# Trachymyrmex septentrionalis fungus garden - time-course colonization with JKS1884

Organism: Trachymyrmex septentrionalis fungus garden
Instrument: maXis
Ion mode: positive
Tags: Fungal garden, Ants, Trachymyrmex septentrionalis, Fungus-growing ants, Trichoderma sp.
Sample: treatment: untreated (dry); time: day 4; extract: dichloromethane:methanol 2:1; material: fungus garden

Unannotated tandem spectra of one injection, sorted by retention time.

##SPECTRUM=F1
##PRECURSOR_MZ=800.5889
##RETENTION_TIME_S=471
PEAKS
184.0733 [25]
236.1495 [41]
456.3689 [30]
474.3783 [100]
475.3807 [30]
510.3415 [11]
511.3433 [10]
528.3841 [13]
628.4785 [32]
641.4758 [12]
654.5013 [11]
666.5004 [12]
730.5622 [11]
732.5794 [45]
733.5834 [26]
748.5731 [45]
749.5766 [39]
750.5891 [11]
END

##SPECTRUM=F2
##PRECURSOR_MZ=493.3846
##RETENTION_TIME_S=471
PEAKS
110.0634 [1]
117.0745 [1]
123.0461 [2]
151.0389 [1]
166.0478 [2]
168.0923 [1]
229.1422 [1]
268.3044 [2]
306.0487 [2]
307.1248 [2]
355.2200 [3]
362.1875 [2]
368.3400 [2]
451.3151 [2]
452.3140 [2]
461.3207 [2]
491.3344 [1]
493.3842 [100]
END

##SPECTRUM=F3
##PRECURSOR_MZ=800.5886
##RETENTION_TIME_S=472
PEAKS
236.1493 [52]
416.2628 [13]
456.3682 [16]
474.3784 [100]
475.3812 [28]
628.4803 [14]
638.4975 [14]
640.4772 [45]
641.4803 [20]
654.4944 [20]
655.4954 [10]
656.4743 [9]
732.5762 [26]
733.5809 [15]
748.5737 [40]
749.5758 [22]
766.5822 [9]
800.5881 [16]
END

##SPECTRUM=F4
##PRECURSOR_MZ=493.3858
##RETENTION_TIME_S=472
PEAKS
95.0869 [9]
109.1049 [6]
119.0905 [4]
122.0221 [4]
155.1058 [4]
173.1361 [4]
184.0728 [4]
223.1470 [5]
236.0528 [5]
273.1586 [5]
320.2168 [4]
400.1821 [4]
449.2984 [4]
451.3226 [13]
452.3061 [4]
474.4247 [4]
483.2023 [4]
493.3869 [100]
END

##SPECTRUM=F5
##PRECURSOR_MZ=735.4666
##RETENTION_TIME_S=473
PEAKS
184.0737 [100]
185.0793 [13]
195.0968 [8]
207.1040 [7]
223.1298 [8]
251.1279 [12]
323.1495 [7]
335.2201 [8]
411.2324 [7]
423.2278 [8]
435.2335 [54]
436.2394 [15]
437.2406 [7]
447.2373 [11]
475.2673 [30]
476.2674 [8]
545.3466 [7]
563.3561 [18]
END

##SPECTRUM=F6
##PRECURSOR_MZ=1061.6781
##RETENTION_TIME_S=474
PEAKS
417.2237 [14]
629.3686 [15]
729.4473 [14]
741.4532 [17]
755.4701 [16]
771.4653 [13]
868.5540 [17]
899.6091 [15]
900.5773 [15]
901.5752 [39]
902.5706 [23]
915.5753 [19]
973.5821 [16]
1057.6311 [13]
1057.6685 [14]
1058.6586 [16]
1059.6517 [39]
1061.6816 [100]
END

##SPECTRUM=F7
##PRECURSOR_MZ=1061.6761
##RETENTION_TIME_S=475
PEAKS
333.2012 [18]
335.2175 [14]
431.2383 [15]
557.3409 [14]
589.3381 [22]
613.3712 [16]
741.4329 [15]
741.4929 [15]
755.4661 [15]
756.4835 [18]
867.5570 [24]
901.5737 [35]
915.5687 [13]
975.6118 [19]
1027.6740 [13]
1057.6499 [13]
1059.6627 [40]
1061.6788 [100]
END

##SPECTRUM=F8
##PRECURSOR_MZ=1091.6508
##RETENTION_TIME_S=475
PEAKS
221.1101 [25]
249.1118 [27]
431.2338 [30]
449.2497 [27]
489.2451 [24]
573.3387 [27]
587.3487 [23]
603.3492 [27]
615.3457 [30]
671.3763 [26]
727.4509 [24]
729.4507 [28]
755.4674 [23]
783.4813 [26]
817.4784 [27]
921.5551 [24]
933.5623 [29]
1091.6581 [100]
END

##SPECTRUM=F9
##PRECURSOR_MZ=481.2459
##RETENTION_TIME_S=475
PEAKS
130.0796 [10]
135.1192 [10]
136.0524 [10]
142.0734 [10]
168.0712 [10]
171.1177 [12]
228.2684 [9]
235.1735 [9]
237.1084 [17]
241.1857 [11]
256.2998 [14]
275.0806 [16]
291.1973 [9]
328.3800 [12]
367.0746 [9]
383.2465 [11]
425.1920 [19]
481.2469 [100]
END

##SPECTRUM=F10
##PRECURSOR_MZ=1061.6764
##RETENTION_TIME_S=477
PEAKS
335.2159 [16]
557.3447 [15]
587.3477 [11]
603.3514 [11]
629.3620 [15]
643.3806 [11]
701.4015 [10]
741.4515 [11]
743.4598 [11]
755.4639 [17]
813.4726 [14]
867.5531 [18]
901.5631 [35]
902.5600 [23]
971.5743 [11]
973.5825 [13]
1059.6642 [47]
1061.6721 [100]
END

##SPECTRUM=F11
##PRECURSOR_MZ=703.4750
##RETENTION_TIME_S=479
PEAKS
184.0733 [21]
223.1295 [32]
247.1305 [35]
303.1556 [39]
317.2067 [24]
335.2192 [48]
362.1666 [21]
375.1766 [21]
391.2438 [27]
446.2613 [22]
463.2660 [55]
475.2669 [29]
502.3624 [20]
527.2966 [68]
528.3018 [23]
597.3756 [54]
615.3867 [100]
616.3901 [32]
END

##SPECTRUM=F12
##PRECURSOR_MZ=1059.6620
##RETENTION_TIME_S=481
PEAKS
333.1970 [24]
429.2188 [26]
589.3331 [24]
601.3403 [22]
603.3541 [24]
613.3312 [21]
627.3536 [24]
629.3633 [34]
643.3831 [24]
715.4580 [26]
741.4543 [24]
755.4694 [38]
773.4598 [29]
901.5707 [44]
971.5572 [26]
1025.6532 [32]
1026.6670 [26]
1059.6627 [100]
END

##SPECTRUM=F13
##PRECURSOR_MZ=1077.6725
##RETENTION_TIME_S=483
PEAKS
417.2293 [20]
561.3340 [17]
573.3408 [17]
589.3362 [30]
591.3414 [17]
601.3407 [25]
603.3631 [18]
617.3625 [21]
631.3471 [20]
715.4498 [20]
727.4512 [23]
743.4622 [19]
745.4544 [21]
759.4662 [25]
905.5540 [59]
906.5616 [45]
1075.6587 [20]
1077.6667 [100]
END

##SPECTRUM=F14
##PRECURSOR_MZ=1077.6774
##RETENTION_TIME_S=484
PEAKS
461.2480 [22]
561.3351 [22]
577.3363 [21]
589.3398 [15]
590.3323 [15]
601.3339 [26]
615.3501 [24]
617.3571 [15]
633.3740 [15]
727.4276 [14]
745.4469 [20]
761.4413 [24]
817.4676 [16]
905.5606 [32]
906.5541 [24]
907.5832 [14]
1075.6500 [34]
1077.6680 [100]
END

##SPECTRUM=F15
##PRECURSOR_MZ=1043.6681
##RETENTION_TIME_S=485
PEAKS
239.1281 [23]
333.1997 [22]
405.2228 [26]
517.2770 [26]
557.3480 [24]
561.3412 [24]
589.3722 [26]
603.3608 [26]
681.4208 [24]
697.4016 [23]
739.4447 [24]
771.4948 [32]
797.4835 [23]
883.5869 [24]
956.5906 [29]
957.5868 [28]
1041.6780 [28]
1043.6661 [100]
END

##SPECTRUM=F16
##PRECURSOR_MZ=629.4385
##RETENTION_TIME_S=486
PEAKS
207.0996 [11]
233.1150 [9]
247.1308 [39]
261.1475 [11]
291.1215 [6]
305.1386 [6]
317.2071 [78]
318.2108 [20]
335.2187 [26]
375.2129 [6]
389.2305 [11]
500.3445 [8]
501.3184 [13]
541.3490 [100]
542.3518 [31]
543.3582 [6]
611.4277 [10]
629.4424 [8]
END

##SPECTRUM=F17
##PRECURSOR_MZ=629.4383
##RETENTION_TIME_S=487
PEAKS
207.1000 [26]
247.1306 [41]
261.1460 [35]
263.1252 [11]
305.1357 [43]
317.2073 [100]
318.2132 [22]
333.2003 [15]
335.2188 [41]
375.2125 [11]
389.2266 [27]
501.3179 [46]
502.3185 [12]
541.3483 [80]
542.3550 [36]
611.4247 [19]
612.4273 [11]
629.4382 [14]
END

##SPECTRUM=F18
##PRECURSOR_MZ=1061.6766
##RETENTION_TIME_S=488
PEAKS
333.2007 [12]
629.3683 [11]
683.4482 [8]
699.4490 [10]
715.4373 [10]
741.4604 [8]
755.4683 [14]
813.4781 [17]
827.4990 [8]
843.5602 [10]
901.5621 [13]
903.5754 [9]
939.5750 [10]
973.5858 [64]
974.5889 [45]
975.5897 [14]
1059.6614 [10]
1061.6796 [100]
END

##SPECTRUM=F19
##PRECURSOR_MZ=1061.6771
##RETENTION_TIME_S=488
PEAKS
333.2055 [13]
627.3598 [9]
629.3679 [10]
643.3823 [10]
699.4437 [10]
715.4395 [12]
729.4554 [9]
755.4717 [11]
813.4797 [18]
827.4908 [9]
843.5561 [11]
901.5690 [12]
903.5804 [9]
973.5902 [57]
974.5911 [34]
975.5980 [11]
1059.6562 [10]
1061.6781 [100]
END

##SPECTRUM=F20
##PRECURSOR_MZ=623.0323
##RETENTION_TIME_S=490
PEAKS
269.9390 [5]
287.9471 [5]
289.9437 [7]
291.9391 [5]
331.9526 [11]
351.9597 [7]
393.9716 [22]
413.9750 [14]
415.9736 [13]
455.9874 [21]
457.9851 [5]
475.9944 [19]
477.9896 [42]
478.9889 [4]
540.0060 [98]
541.0073 [11]
558.0187 [29]
623.0324 [100]
END

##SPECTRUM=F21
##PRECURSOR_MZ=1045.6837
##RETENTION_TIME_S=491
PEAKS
405.2299 [9]
557.3476 [9]
629.3672 [9]
713.4443 [9]
729.4652 [9]
755.4661 [16]
785.4844 [10]
797.4780 [10]
811.5031 [9]
867.5594 [13]
885.5689 [18]
886.5815 [10]
887.5976 [9]
957.5950 [46]
958.5934 [26]
959.6115 [10]
1043.6750 [16]
1045.6870 [100]
END

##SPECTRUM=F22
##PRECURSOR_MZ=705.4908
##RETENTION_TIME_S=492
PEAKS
139.0386 [28]
153.0533 [33]
184.0721 [37]
211.0568 [59]
223.1312 [88]
267.1203 [35]
295.1528 [27]
311.1479 [31]
351.1756 [25]
362.1685 [31]
375.1728 [26]
391.2444 [35]
445.2585 [35]
463.2643 [60]
475.2643 [33]
487.2641 [32]
617.4029 [100]
618.4037 [34]
END

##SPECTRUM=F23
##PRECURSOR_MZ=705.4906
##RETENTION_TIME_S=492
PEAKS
207.0990 [15]
211.0581 [18]
223.1306 [17]
263.1236 [12]
311.1469 [15]
335.2184 [22]
391.2419 [14]
463.2661 [48]
464.2688 [12]
475.2664 [22]
487.2660 [100]
488.2704 [29]
557.3448 [20]
575.3546 [50]
576.3593 [13]
599.3906 [13]
617.4007 [68]
618.4072 [19]
END

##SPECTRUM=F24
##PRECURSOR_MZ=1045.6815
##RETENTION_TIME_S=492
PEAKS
629.3647 [8]
741.4609 [9]
755.4666 [8]
773.4797 [7]
797.4881 [12]
798.4895 [7]
811.5027 [7]
813.4786 [7]
867.5588 [10]
883.5831 [9]
885.5714 [17]
886.5704 [13]
899.5827 [10]
957.5934 [48]
958.5986 [28]
959.6033 [11]
1043.6676 [12]
1045.6832 [100]
END

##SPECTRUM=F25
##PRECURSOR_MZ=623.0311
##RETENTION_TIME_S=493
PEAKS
287.9463 [4]
289.9435 [8]
290.9263 [4]
291.9384 [5]
331.9530 [12]
351.9594 [6]
393.9711 [20]
395.9635 [4]
413.9767 [13]
415.9702 [12]
455.9868 [18]
457.9812 [6]
475.9942 [21]
477.9890 [39]
540.0053 [100]
541.0072 [10]
558.0163 [34]
623.0314 [93]
END

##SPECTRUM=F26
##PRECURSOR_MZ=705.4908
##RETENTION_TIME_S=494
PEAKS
184.0754 [21]
207.0996 [35]
263.1254 [39]
335.2188 [21]
391.2421 [24]
405.2262 [17]
423.2332 [54]
435.2336 [50]
463.2655 [37]
487.2668 [98]
488.2668 [24]
557.3434 [41]
558.3483 [19]
575.3550 [100]
576.3588 [29]
577.3660 [17]
617.4014 [45]
618.4056 [17]
END

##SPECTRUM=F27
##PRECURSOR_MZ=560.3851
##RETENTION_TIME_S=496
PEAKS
111.0852 [5]
147.1191 [6]
197.0346 [4]
219.1706 [6]
291.0815 [8]
347.1396 [32]
348.1446 [8]
403.2024 [100]
404.2036 [27]
405.2056 [4]
459.2618 [36]
460.2656 [14]
461.2823 [4]
515.3281 [10]
END

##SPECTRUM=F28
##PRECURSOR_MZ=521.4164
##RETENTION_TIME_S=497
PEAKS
107.0556 [3]
123.1227 [2]
139.0832 [5]
175.1158 [2]
184.0744 [3]
221.1207 [3]
224.1030 [4]
227.1280 [3]
268.3012 [7]
270.3144 [10]
275.2033 [3]
296.3311 [8]
297.3285 [2]
300.3435 [2]
313.2726 [3]
435.2941 [2]
506.5352 [2]
521.4173 [100]
END

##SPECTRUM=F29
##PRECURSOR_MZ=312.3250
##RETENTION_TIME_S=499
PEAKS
117.1111 [1]
119.0580 [1]
121.1039 [1]
144.1151 [1]
151.1188 [1]
171.1600 [1]
193.1564 [1]
205.0757 [1]
228.1924 [1]
241.9118 [1]
256.2634 [1]
266.0340 [1]
268.3189 [1]
270.2820 [1]
310.2748 [3]
310.3085 [15]
312.3251 [100]
END

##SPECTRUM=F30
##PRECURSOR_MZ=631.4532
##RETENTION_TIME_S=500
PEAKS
195.0993 [9]
207.0983 [41]
233.1134 [22]
261.1459 [45]
263.1256 [12]
303.1905 [10]
305.1352 [38]
317.2067 [66]
318.2074 [13]
319.2233 [17]
333.2042 [8]
337.2351 [10]
389.2305 [25]
501.3159 [100]
502.3214 [33]
503.3221 [9]
613.4470 [13]
631.4532 [20]
END

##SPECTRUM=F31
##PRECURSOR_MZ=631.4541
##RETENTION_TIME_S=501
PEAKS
207.1007 [37]
208.1038 [9]
219.1015 [8]
233.1167 [12]
261.1458 [30]
262.1496 [8]
263.1239 [8]
305.1353 [35]
306.1394 [11]
317.2087 [61]
318.2122 [14]
319.2194 [9]
333.2034 [8]
345.2388 [10]
389.2269 [22]
501.3170 [100]
502.3206 [45]
631.4557 [20]
END

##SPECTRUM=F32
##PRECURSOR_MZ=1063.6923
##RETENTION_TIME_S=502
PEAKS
589.3315 [21]
615.3439 [16]
627.3497 [13]
729.4572 [15]
739.4772 [15]
755.4557 [16]
757.4798 [15]
773.4522 [21]
787.4603 [14]
813.4911 [15]
889.5634 [14]
901.5891 [18]
903.5804 [33]
933.5617 [23]
934.5747 [14]
973.5773 [14]
1061.6802 [40]
1063.6931 [100]
END

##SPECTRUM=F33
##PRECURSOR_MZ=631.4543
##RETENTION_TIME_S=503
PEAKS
107.0891 [9]
181.0965 [7]
207.1006 [42]
233.1129 [8]
247.1325 [12]
261.1451 [12]
291.1176 [8]
305.1375 [32]
317.2071 [68]
318.2122 [19]
333.1941 [10]
335.2194 [11]
353.2630 [8]
389.2253 [19]
473.3234 [8]
501.3181 [100]
502.3239 [38]
631.4461 [14]
END

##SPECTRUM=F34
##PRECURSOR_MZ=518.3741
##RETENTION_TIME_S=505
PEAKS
249.0677 [6]
305.1290 [28]
306.1333 [6]
361.1918 [100]
362.1947 [21]
417.2542 [41]
418.2580 [10]
473.3163 [14]
474.3202 [4]
END

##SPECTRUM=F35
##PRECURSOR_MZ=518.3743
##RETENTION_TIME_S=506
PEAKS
249.0676 [7]
305.1293 [31]
306.1337 [5]
361.1913 [100]
362.1948 [21]
417.2538 [35]
418.2581 [8]
473.3174 [11]
END

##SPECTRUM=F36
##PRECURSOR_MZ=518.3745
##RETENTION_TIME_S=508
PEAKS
249.0677 [8]
305.1318 [25]
306.1312 [6]
361.1926 [100]
362.1946 [16]
417.2568 [39]
418.2592 [12]
473.3118 [6]
END

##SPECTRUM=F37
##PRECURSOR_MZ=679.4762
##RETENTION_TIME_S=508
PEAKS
198.0515 [38]
207.1012 [26]
211.0574 [54]
223.1323 [46]
313.2723 [29]
333.2051 [51]
335.2552 [38]
389.2342 [32]
407.2751 [73]
507.3670 [34]
519.3645 [94]
533.3819 [29]
545.3819 [33]
591.3896 [52]
592.3914 [26]
645.4684 [100]
646.4772 [47]
679.4757 [67]
END

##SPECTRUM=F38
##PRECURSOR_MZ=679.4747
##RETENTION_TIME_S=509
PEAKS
139.0370 [17]
198.0492 [21]
207.1015 [20]
211.0575 [30]
223.1301 [44]
313.2727 [35]
333.2043 [33]
335.2575 [22]
389.2272 [20]
407.2773 [42]
408.2806 [18]
507.3649 [19]
519.3646 [100]
520.3714 [30]
533.3757 [25]
645.4675 [58]
646.4698 [24]
679.4780 [37]
END

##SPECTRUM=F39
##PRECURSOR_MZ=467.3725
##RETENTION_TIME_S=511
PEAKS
95.0901 [13]
98.1142 [8]
107.0889 [7]
109.1039 [100]
110.1058 [10]
111.0853 [20]
137.0987 [8]
149.1310 [8]
155.1069 [11]
157.1042 [7]
169.1162 [7]
173.1192 [32]
239.1942 [8]
239.2383 [11]
387.3931 [8]
423.3249 [45]
424.3259 [37]
467.3716 [39]
END

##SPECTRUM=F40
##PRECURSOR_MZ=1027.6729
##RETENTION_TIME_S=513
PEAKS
317.2077 [24]
333.2004 [33]
335.2156 [38]
433.2519 [24]
536.6108 [37]
597.3686 [22]
641.3750 [24]
669.3997 [27]
737.4635 [23]
755.4632 [24]
779.5052 [27]
781.4794 [25]
821.5201 [39]
851.5028 [26]
939.5836 [51]
940.5840 [32]
941.5908 [42]
1027.6731 [100]
END

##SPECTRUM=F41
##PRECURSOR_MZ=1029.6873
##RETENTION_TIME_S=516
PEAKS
335.2179 [24]
445.2515 [20]
557.3389 [19]
587.3475 [23]
617.3708 [19]
629.3665 [27]
739.4819 [20]
755.4719 [32]
757.4855 [18]
853.5129 [41]
854.5110 [24]
907.5915 [23]
923.5902 [24]
941.6039 [100]
942.6013 [65]
943.6118 [22]
1027.6744 [18]
1029.6886 [75]
END

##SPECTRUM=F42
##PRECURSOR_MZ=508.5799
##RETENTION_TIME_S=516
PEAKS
135.1196 [1]
256.2971 [4]
257.3039 [1]
284.3289 [2]
356.3880 [1]
506.5674 [1]
508.5797 [100]
END

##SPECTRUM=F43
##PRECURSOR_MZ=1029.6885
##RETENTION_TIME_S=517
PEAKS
333.2031 [16]
335.2177 [27]
629.3679 [17]
683.4358 [15]
739.4757 [15]
755.4700 [16]
781.4858 [32]
795.5042 [18]
811.5637 [16]
853.5090 [44]
854.5165 [28]
907.5912 [16]
923.5865 [21]
924.5919 [15]
941.5947 [100]
942.5964 [53]
943.6043 [21]
1029.6892 [72]
END

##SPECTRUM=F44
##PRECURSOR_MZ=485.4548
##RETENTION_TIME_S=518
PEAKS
121.1032 [13]
149.1316 [6]
153.1296 [9]
163.1479 [11]
191.1831 [13]
209.1875 [10]
219.2084 [6]
229.1476 [5]
237.2258 [6]
263.0837 [35]
313.2705 [7]
319.1444 [57]
320.1506 [13]
328.3555 [7]
375.2069 [100]
376.2076 [11]
431.2682 [14]
432.2790 [5]
END

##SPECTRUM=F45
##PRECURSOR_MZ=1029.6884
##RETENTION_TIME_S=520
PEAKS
333.2050 [20]
335.2172 [26]
557.3434 [21]
629.3665 [36]
630.3679 [20]
685.4623 [22]
699.4473 [25]
739.4741 [23]
741.4526 [19]
757.4857 [22]
781.4854 [25]
813.4806 [23]
853.5080 [20]
869.5748 [22]
901.5688 [20]
941.5966 [70]
942.6014 [44]
1029.6869 [100]
END

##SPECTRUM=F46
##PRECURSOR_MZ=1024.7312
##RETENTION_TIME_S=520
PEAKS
109.1032 [61]
121.1027 [49]
131.0884 [46]
135.1196 [61]
145.1022 [56]
147.1175 [60]
159.1173 [52]
161.1320 [65]
163.1487 [46]
173.1322 [61]
259.2059 [68]
261.2193 [74]
275.2007 [71]
277.2202 [94]
557.3445 [47]
629.3661 [65]
741.4543 [57]
941.6038 [100]
END

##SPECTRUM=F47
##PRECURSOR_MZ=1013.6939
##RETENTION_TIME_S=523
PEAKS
335.2167 [18]
613.3688 [16]
629.3676 [21]
685.4577 [24]
701.4591 [36]
739.4807 [23]
741.4896 [32]
765.4964 [20]
781.4852 [33]
782.4921 [17]
837.5136 [22]
853.5814 [34]
867.5911 [22]
907.5991 [17]
908.5972 [17]
925.6038 [88]
926.6063 [55]
1013.6919 [100]
END

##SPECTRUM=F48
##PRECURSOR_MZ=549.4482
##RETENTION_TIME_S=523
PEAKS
121.1051 [7]
145.1040 [13]
241.0872 [7]
245.2249 [7]
267.2662 [53]
268.2985 [9]
274.2482 [10]
275.2677 [9]
282.2762 [11]
282.3119 [8]
292.2605 [10]
296.3306 [99]
297.2531 [7]
300.3277 [8]
448.2875 [6]
494.0188 [7]
547.4759 [9]
549.4474 [100]
END

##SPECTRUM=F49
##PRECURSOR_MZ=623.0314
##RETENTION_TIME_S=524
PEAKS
269.9383 [5]
287.9481 [4]
289.9427 [7]
291.9407 [5]
331.9539 [13]
351.9600 [9]
353.9575 [4]
393.9701 [20]
413.9755 [13]
415.9719 [14]
455.9874 [18]
457.9851 [5]
475.9943 [23]
477.9896 [38]
540.0060 [100]
541.0096 [11]
558.0171 [34]
623.0329 [99]
END

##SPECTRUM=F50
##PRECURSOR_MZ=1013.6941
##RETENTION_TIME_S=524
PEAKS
335.2205 [25]
559.4526 [21]
605.4455 [20]
629.3736 [19]
699.4454 [22]
725.4638 [27]
739.4724 [34]
741.4895 [29]
755.4675 [24]
781.4773 [29]
851.5875 [23]
853.5905 [28]
885.5684 [29]
923.5912 [28]
925.6066 [60]
926.6161 [35]
1011.6814 [28]
1013.6978 [100]
END

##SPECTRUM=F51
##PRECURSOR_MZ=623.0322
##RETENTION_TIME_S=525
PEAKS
269.9385 [5]
289.9438 [6]
290.9283 [4]
291.9385 [4]
331.9535 [11]
351.9597 [8]
373.9672 [5]
393.9713 [22]
413.9788 [13]
415.9719 [13]
455.9872 [19]
457.9847 [4]
475.9942 [22]
477.9894 [39]
540.0069 [98]
541.0081 [12]
558.0173 [35]
623.0327 [100]
END

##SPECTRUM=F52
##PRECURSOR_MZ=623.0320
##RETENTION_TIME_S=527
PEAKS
289.9412 [6]
290.9290 [4]
331.9539 [11]
333.9520 [4]
351.9597 [10]
353.9571 [5]
373.9611 [5]
393.9703 [22]
413.9771 [14]
415.9734 [13]
455.9867 [17]
457.9824 [8]
475.9922 [23]
477.9883 [37]
540.0058 [100]
541.0096 [13]
558.0167 [34]
623.0318 [97]
END

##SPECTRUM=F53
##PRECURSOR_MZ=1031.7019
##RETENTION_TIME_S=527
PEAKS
181.0518 [18]
335.2200 [24]
433.2556 [17]
545.3478 [15]
557.3413 [18]
617.3652 [17]
629.3597 [20]
729.4579 [19]
741.4803 [19]
769.4860 [15]
783.5004 [23]
857.5850 [19]
901.5761 [15]
941.5865 [16]
943.6144 [67]
944.6236 [47]
1029.6862 [25]
1031.7028 [100]
END

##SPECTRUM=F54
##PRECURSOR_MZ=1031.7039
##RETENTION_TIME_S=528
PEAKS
253.0681 [16]
265.1434 [12]
333.2030 [13]
335.2145 [17]
531.3250 [15]
599.3555 [13]
617.3658 [14]
629.3661 [25]
755.4703 [15]
769.4876 [19]
783.4958 [18]
857.5671 [16]
871.5906 [20]
943.6153 [89]
944.6193 [49]
945.6212 [19]
1029.6895 [14]
1031.7037 [100]
END

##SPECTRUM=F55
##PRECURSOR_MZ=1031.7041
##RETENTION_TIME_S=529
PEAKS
333.2020 [16]
335.2182 [13]
589.3400 [14]
629.3639 [26]
715.4681 [14]
717.4608 [13]
741.4610 [19]
755.4616 [16]
783.4952 [22]
853.5853 [13]
857.5779 [13]
871.5847 [23]
872.5943 [14]
901.5609 [15]
943.6139 [84]
944.6191 [57]
945.6223 [16]
1031.7030 [100]
END

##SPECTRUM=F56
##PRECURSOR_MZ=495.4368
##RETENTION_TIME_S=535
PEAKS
123.1177 [2]
135.1218 [1]
153.0959 [2]
195.1346 [1]
213.1835 [2]
240.2702 [2]
243.1124 [1]
248.2225 [1]
300.3141 [2]
336.8024 [2]
338.3477 [2]
339.1485 [2]
401.3316 [2]
441.8078 [2]
463.4172 [2]
478.5378 [2]
493.3829 [2]
495.4357 [100]
END

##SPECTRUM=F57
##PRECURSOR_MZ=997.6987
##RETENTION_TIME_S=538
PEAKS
335.2162 [50]
505.2787 [24]
517.3412 [27]
667.4520 [23]
727.4752 [27]
739.4738 [29]
757.4836 [56]
758.4885 [27]
796.5834 [23]
797.5043 [23]
821.5197 [44]
869.5761 [25]
870.5820 [33]
891.5929 [28]
909.6093 [100]
910.6138 [78]
995.6858 [26]
997.6891 [63]
END

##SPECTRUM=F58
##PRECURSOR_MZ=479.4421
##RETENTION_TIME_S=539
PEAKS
135.1202 [7]
151.0782 [5]
163.0177 [4]
189.0884 [9]
220.1686 [4]
228.2759 [7]
251.0470 [4]
252.0455 [4]
263.1750 [5]
284.2963 [5]
308.1103 [6]
309.1050 [5]
328.3624 [35]
340.2786 [5]
357.2714 [5]
366.0883 [5]
432.3530 [4]
479.4396 [100]
END

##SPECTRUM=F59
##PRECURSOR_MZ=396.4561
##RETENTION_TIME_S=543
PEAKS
133.1053 [1]
159.1201 [2]
172.2052 [1]
187.1440 [1]
200.2389 [6]
201.2406 [2]
228.2621 [2]
284.3319 [5]
328.3192 [9]
329.3239 [3]
354.3709 [13]
355.3796 [5]
380.4208 [4]
381.4296 [2]
394.3539 [3]
394.4106 [2]
394.4495 [2]
396.4552 [100]
END

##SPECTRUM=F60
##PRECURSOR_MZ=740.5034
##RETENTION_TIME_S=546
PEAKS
195.1369 [7]
479.2328 [21]
480.2369 [8]
509.2434 [19]
510.2513 [10]
535.2953 [53]
536.3005 [22]
565.3097 [16]
591.3588 [84]
592.3583 [29]
593.3604 [10]
603.5354 [7]
621.3728 [8]
641.3553 [7]
647.4203 [100]
648.4238 [52]
649.4249 [11]
695.4407 [19]
END

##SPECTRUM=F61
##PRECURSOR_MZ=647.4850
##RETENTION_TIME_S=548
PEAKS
100.1138 [10]
198.0516 [13]
211.0558 [12]
223.1320 [11]
247.1299 [10]
259.2047 [10]
276.2308 [10]
277.2183 [13]
303.1582 [14]
313.2724 [25]
335.2190 [14]
335.2547 [10]
407.2727 [15]
559.3956 [100]
560.3984 [36]
606.5017 [12]
629.4750 [10]
647.4875 [20]
END

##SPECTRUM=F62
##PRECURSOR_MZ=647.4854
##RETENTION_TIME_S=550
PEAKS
100.1149 [9]
211.0580 [20]
223.1302 [17]
247.1310 [12]
276.2299 [12]
303.1549 [20]
313.2748 [12]
335.2159 [13]
335.2534 [12]
391.2435 [11]
407.2739 [24]
463.3332 [10]
507.3677 [10]
518.3945 [11]
559.3947 [100]
560.3979 [36]
629.4695 [10]
647.4832 [19]
END

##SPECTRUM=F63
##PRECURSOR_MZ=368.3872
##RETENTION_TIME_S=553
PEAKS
99.1190 [1]
116.1117 [1]
128.1485 [1]
130.1236 [1]
130.1609 [11]
131.1662 [2]
158.1543 [1]
186.1824 [1]
200.2003 [1]
238.2530 [1]
256.2617 [7]
284.3350 [1]
312.3257 [18]
313.3266 [4]
352.3887 [1]
366.3710 [5]
366.4085 [3]
368.3872 [100]
END

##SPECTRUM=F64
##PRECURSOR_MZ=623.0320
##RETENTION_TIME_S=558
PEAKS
289.9432 [5]
291.9386 [5]
331.9542 [10]
351.9597 [8]
353.9525 [6]
393.9686 [20]
395.9636 [5]
413.9761 [15]
415.9713 [13]
455.9870 [17]
457.9832 [9]
475.9933 [17]
477.9884 [40]
478.9952 [5]
540.0051 [94]
541.0113 [12]
558.0177 [31]
623.0317 [100]
END

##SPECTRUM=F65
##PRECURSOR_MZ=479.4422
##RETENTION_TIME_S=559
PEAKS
95.0932 [3]
109.1087 [5]
121.1038 [4]
123.9696 [2]
133.1047 [5]
209.1952 [2]
226.2142 [2]
256.2952 [4]
295.2935 [3]
310.3526 [6]
328.3559 [27]
340.3675 [3]
349.3210 [2]
349.3487 [4]
356.3885 [7]
364.3416 [2]
448.4424 [2]
479.4416 [100]
END

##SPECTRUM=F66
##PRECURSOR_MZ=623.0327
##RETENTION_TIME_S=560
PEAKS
269.9378 [5]
289.9434 [6]
329.9623 [4]
331.9532 [12]
333.9471 [4]
351.9600 [6]
393.9677 [18]
413.9769 [10]
415.9724 [15]
455.9876 [18]
457.9821 [8]
475.9941 [17]
477.9901 [40]
540.0067 [88]
541.0090 [11]
558.0162 [32]
559.0186 [4]
623.0325 [100]
END

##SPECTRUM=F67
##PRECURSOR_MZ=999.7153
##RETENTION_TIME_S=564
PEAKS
265.1417 [28]
295.1164 [23]
389.2239 [23]
405.2227 [25]
445.2543 [36]
599.3581 [40]
629.3655 [35]
630.3605 [30]
645.3965 [23]
757.4894 [25]
783.5029 [40]
784.5123 [22]
869.5706 [25]
871.5835 [43]
872.5916 [22]
911.6245 [47]
912.6313 [32]
999.7147 [100]
END

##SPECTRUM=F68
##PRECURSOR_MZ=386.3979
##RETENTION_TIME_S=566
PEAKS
282.3146 [97]
283.3181 [14]
284.3311 [96]
285.3337 [18]
300.3259 [100]
301.3288 [12]
338.3774 [4]
368.3867 [22]
369.3950 [6]
386.3967 [4]
END

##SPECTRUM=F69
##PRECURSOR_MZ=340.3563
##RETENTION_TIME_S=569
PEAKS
95.0892 [1]
97.0941 [1]
98.1002 [2]
111.1207 [1]
112.1161 [1]
280.2975 [1]
294.3184 [1]
308.3056 [1]
308.3354 [1]
322.3462 [14]
323.3464 [3]
340.3559 [100]
END

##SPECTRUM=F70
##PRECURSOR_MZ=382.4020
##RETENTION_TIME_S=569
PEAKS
98.0965 [1]
100.0750 [1]
131.0910 [1]
191.0726 [1]
195.1037 [1]
200.1993 [1]
278.2848 [1]
282.3226 [1]
284.3289 [1]
317.2160 [1]
322.3627 [1]
326.3785 [1]
340.3535 [18]
340.3905 [10]
341.3551 [5]
341.3889 [2]
380.3954 [2]
382.4026 [100]
END

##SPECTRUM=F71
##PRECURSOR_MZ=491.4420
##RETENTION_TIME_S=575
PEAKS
109.0981 [2]
233.1139 [2]
489.3078 [3]
489.4281 [39]
491.4394 [100]
END

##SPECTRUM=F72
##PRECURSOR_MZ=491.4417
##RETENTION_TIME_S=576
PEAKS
110.0755 [2]
121.1044 [2]
171.1174 [2]
199.0986 [2]
207.0159 [2]
209.0862 [2]
277.0931 [2]
295.1596 [2]
319.7910 [2]
337.8092 [3]
402.3291 [2]
409.2951 [2]
488.3559 [2]
489.4299 [26]
491.4413 [100]
END

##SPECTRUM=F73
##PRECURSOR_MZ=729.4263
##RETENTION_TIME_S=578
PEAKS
175.1110 [5]
201.1283 [13]
233.1541 [29]
234.1578 [5]
441.2159 [15]
497.2789 [100]
498.2813 [33]
499.2820 [6]
END

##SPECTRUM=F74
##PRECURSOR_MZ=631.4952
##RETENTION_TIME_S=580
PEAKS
362.1838 [5]
418.2500 [22]
419.2566 [5]
474.3116 [100]
475.3153 [30]
530.3746 [71]
531.3785 [22]
586.4373 [36]
587.4396 [18]
END
